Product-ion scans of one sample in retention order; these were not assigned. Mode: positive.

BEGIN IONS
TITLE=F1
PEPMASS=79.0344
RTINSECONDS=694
61.0108 342
62.0186 86
62.9901 37
63.9979 999
END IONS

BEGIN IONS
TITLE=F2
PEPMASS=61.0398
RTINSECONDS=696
61.0109 999
61.0399 441
61.0650 808
61.0843 231
END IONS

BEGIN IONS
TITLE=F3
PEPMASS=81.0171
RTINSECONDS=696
63.0066 212
64.0145 51
64.9859 21
65.9937 583
79.0543 20
81.0172 999
END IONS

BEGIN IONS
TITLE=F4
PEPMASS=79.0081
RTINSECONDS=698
61.0108 336
62.0186 85
62.9901 36
63.9979 999
END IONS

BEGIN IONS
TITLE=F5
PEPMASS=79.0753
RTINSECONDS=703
61.0108 344
62.0187 86
62.9901 37
63.9979 999
END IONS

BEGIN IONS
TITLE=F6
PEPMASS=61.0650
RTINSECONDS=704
61.0109 999
61.0399 461
61.0650 879
61.0843 218
END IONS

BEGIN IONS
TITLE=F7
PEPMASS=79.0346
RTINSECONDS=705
61.0108 348
62.0187 82
62.9901 36
63.9979 999
END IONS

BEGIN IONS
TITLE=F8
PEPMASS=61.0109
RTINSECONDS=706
61.0109 999
61.0399 387
61.0650 741
61.0843 226
END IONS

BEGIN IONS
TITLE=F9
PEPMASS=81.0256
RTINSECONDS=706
63.0066 351
64.0145 85
64.9859 32
65.9937 999
79.0543 39
END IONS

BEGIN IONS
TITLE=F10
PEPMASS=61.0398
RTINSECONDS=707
61.0109 999
61.0399 433
61.0650 897
61.0844 204
END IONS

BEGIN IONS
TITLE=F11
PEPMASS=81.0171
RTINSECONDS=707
63.0066 214
64.0145 52
64.9859 21
65.9937 592
79.0543 21
81.0172 999
END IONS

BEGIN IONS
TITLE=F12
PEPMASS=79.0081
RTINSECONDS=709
61.0108 343
62.0187 87
62.9901 35
63.9979 999
END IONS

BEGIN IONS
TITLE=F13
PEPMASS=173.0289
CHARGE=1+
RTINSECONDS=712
111.0442 34
116.9663 51
130.9820 90
144.9976 90
155.0705 32
156.9978 60
159.0133 999
173.0291 114
END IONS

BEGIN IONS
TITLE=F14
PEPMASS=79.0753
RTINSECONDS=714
61.0108 348
62.0186 85
62.9901 36
63.9979 999
END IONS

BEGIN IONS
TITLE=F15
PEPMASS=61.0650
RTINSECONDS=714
61.0109 999
61.0399 390
61.0650 786
61.0843 204
END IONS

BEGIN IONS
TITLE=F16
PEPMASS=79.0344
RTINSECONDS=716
61.0108 349
62.0187 85
62.9901 38
63.9979 999
END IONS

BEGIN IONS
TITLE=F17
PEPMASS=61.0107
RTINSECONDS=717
61.0109 999
61.0399 442
61.0650 952
61.0843 210
END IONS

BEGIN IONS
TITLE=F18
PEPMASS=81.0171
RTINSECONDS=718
63.0066 209
64.0144 49
64.9859 21
65.9937 586
79.0543 22
81.0171 999
END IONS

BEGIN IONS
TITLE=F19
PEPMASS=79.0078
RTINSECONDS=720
61.0108 340
62.0187 86
62.9901 35
63.9979 999
END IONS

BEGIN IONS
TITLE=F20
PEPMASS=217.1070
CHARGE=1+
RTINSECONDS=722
55.0545 23
83.0493 41
83.0857 31
85.0649 31
87.0442 21
101.0599 23
111.0442 139
127.0755 23
129.0547 38
155.0705 585
157.0181 28
157.1013 26
171.1168 33
173.0812 134
175.1119 26
199.0965 29
199.1121 33
217.1057 999
END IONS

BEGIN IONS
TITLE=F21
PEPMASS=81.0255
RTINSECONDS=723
63.0066 372
64.0145 85
64.9859 36
65.9937 999
79.0543 40
END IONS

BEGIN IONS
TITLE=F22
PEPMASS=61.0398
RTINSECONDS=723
61.0109 999
61.0399 403
61.0650 865
61.0844 222
END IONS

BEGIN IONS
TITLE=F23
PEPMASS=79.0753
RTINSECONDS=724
61.0108 346
62.0186 86
62.9901 36
63.9979 999
END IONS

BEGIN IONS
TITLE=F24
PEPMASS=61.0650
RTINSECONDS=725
61.0109 999
61.0399 409
61.0650 820
61.0843 195
END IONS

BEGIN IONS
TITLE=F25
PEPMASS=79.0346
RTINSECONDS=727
61.0108 341
62.0187 83
62.9901 37
63.9979 999
END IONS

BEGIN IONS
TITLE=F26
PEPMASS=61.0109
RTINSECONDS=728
61.0109 908
61.0399 431
61.0650 999
61.0844 225
END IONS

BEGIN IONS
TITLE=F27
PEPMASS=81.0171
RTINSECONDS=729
63.0066 214
64.0145 49
64.9859 21
65.9937 585
79.0543 22
81.0172 999
END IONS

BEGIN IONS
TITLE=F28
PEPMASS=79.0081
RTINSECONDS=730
61.0109 340
62.0187 84
62.9901 36
63.9979 999
END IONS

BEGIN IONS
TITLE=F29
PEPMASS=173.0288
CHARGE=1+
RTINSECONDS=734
111.0442 40
116.9663 50
130.9820 84
144.9977 95
155.0705 40
156.9978 54
159.0133 999
173.0291 117
END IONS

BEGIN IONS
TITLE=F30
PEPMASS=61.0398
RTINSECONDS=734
61.0109 999
61.0399 436
61.0650 835
61.0844 219
END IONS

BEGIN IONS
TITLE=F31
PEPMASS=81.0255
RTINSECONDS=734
63.0066 361
64.0145 84
64.9859 36
65.9937 999
79.0543 38
END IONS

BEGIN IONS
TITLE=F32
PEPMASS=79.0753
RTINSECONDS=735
61.0108 344
62.0187 84
62.9901 36
63.9979 999
END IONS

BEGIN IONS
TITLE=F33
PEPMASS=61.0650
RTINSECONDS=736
61.0109 999
61.0399 481
61.0650 937
61.0843 206
END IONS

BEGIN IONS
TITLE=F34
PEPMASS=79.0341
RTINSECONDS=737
61.0108 349
62.0186 85
62.9901 35
63.9979 999
END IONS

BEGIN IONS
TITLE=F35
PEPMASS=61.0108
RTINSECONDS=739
61.0109 934
61.0399 434
61.0650 999
61.0843 207
END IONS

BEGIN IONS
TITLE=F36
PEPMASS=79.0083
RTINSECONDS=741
61.0108 353
62.0186 84
62.9901 34
63.9979 999
END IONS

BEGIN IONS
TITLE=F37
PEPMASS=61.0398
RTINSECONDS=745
61.0109 893
61.0399 407
61.0650 999
61.0844 204
END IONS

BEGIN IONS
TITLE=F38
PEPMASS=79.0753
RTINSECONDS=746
61.0108 343
62.0187 84
62.9901 37
63.9979 999
END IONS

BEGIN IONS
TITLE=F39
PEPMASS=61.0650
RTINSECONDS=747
61.0109 890
61.0399 387
61.0650 999
61.0844 194
END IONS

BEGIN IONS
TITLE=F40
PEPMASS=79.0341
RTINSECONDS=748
61.0109 351
62.0187 81
62.9901 36
63.9979 999
END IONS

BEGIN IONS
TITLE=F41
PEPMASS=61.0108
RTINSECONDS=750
61.0109 999
61.0399 445
61.0650 939
61.0843 235
END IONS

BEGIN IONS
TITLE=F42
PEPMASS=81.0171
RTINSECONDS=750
63.0066 211
64.0144 50
64.9859 20
65.9937 580
79.0543 21
81.0171 999
END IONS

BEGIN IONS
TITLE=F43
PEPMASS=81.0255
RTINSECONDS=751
63.0066 372
64.0144 89
64.9859 37
65.9937 999
79.0543 38
END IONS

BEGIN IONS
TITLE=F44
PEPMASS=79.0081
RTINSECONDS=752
61.0108 339
62.0187 85
62.9901 36
63.9979 999
END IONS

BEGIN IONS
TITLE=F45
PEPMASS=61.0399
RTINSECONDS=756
61.0109 837
61.0399 381
61.0650 999
61.0844 178
END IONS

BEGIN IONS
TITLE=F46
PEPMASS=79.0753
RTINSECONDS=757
61.0108 347
62.0186 86
62.9901 37
63.9979 999
END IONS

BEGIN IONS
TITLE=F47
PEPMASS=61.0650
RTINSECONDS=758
58.9954 6
61.0651 999
END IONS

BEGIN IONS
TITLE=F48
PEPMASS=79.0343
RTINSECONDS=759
61.0108 346
62.0187 85
62.9901 36
63.9979 999
END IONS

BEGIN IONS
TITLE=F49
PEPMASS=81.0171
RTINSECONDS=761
63.0066 212
64.0144 52
64.9859 22
65.9937 588
79.0543 25
81.0171 999
END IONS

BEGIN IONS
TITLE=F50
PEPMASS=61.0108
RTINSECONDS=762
61.0109 949
61.0399 483
61.0650 999
61.0843 217
END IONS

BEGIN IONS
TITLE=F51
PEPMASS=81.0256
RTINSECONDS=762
63.0066 362
64.0145 87
64.9859 37
65.9937 999
79.0543 37
END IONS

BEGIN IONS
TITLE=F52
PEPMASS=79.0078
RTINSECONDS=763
61.0109 341
62.0187 80
62.9901 34
63.9979 999
END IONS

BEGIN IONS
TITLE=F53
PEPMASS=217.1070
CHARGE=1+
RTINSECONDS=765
55.0545 30
83.0492 50
83.0857 39
85.0649 39
87.0442 24
89.0235 26
101.0599 33
111.0442 187
127.0755 34
129.0548 58
155.0705 739
157.0181 24
157.1013 28
171.1171 38
173.0811 178
175.1120 26
199.0965 38
217.1058 999
END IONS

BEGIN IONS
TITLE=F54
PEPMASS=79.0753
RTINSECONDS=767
61.0108 341
62.0187 84
62.9901 34
63.9979 999
END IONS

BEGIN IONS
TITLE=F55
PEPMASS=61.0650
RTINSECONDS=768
61.0109 993
61.0399 446
61.0650 999
61.0843 204
END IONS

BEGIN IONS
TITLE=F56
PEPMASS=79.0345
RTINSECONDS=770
61.0109 345
62.0187 86
62.9901 36
63.9979 999
END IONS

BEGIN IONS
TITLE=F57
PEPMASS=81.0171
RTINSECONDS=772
63.0066 212
64.0144 50
64.9859 20
65.9937 576
79.0543 22
81.0171 999
END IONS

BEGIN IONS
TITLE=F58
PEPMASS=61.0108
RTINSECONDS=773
61.0109 962
61.0399 438
61.0650 999
61.0843 237
END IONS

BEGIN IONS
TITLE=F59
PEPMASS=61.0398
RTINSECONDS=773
61.0109 859
61.0399 417
61.0650 999
61.0843 186
END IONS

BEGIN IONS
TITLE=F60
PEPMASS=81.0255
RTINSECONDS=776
63.0066 370
64.0145 83
64.9859 36
65.9937 999
79.0543 37
END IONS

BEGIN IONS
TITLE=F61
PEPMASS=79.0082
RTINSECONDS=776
61.0108 339
62.0187 84
62.9901 36
63.9979 999
END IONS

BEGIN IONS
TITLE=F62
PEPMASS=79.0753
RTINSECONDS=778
61.0109 344
62.0187 83
62.9901 35
63.9979 999
END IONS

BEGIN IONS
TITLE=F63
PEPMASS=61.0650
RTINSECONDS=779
61.0109 992
61.0399 493
61.0650 999
61.0844 212
END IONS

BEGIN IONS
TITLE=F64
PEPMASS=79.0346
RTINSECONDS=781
61.0109 344
62.0187 84
62.9901 37
63.9979 999
END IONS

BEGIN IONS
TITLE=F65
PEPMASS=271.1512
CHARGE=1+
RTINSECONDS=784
165.0886 580
173.0967 19
183.1171 18
195.0992 123
211.1120 36
211.1485 20
225.0914 26
225.1279 48
229.1225 34
243.1376 32
253.0863 20
253.1212 32
253.1585 21
271.1519 999
END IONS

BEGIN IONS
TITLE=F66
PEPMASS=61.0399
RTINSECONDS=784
61.0109 821
61.0399 394
61.0650 999
61.0844 172
END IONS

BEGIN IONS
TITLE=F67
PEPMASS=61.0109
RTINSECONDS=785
61.0109 855
61.0399 424
61.0650 999
61.0843 172
END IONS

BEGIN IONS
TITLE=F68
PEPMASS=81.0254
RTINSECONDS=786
63.0066 373
64.0145 85
64.9859 33
65.9937 999
79.0543 37
END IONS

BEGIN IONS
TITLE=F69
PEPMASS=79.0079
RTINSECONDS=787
61.0108 336
62.0187 83
62.9901 35
63.9979 999
END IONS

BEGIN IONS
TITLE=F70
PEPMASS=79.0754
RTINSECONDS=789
61.0108 341
62.0186 87
62.9901 38
63.9979 999
END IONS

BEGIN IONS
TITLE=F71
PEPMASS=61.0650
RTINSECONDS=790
61.0109 753
61.0399 389
61.0650 999
61.0844 172
END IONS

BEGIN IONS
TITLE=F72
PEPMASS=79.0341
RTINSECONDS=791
61.0108 342
62.0186 83
62.9901 35
63.9979 999
END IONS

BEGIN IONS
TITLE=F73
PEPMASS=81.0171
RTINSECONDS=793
63.0066 213
64.0144 51
64.9859 19
65.9937 583
79.0543 24
81.0172 999
END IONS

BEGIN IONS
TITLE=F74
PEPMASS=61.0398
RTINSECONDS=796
61.0109 674
61.0399 350
61.0650 999
61.0843 163
END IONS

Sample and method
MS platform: Q Exactive HF
Run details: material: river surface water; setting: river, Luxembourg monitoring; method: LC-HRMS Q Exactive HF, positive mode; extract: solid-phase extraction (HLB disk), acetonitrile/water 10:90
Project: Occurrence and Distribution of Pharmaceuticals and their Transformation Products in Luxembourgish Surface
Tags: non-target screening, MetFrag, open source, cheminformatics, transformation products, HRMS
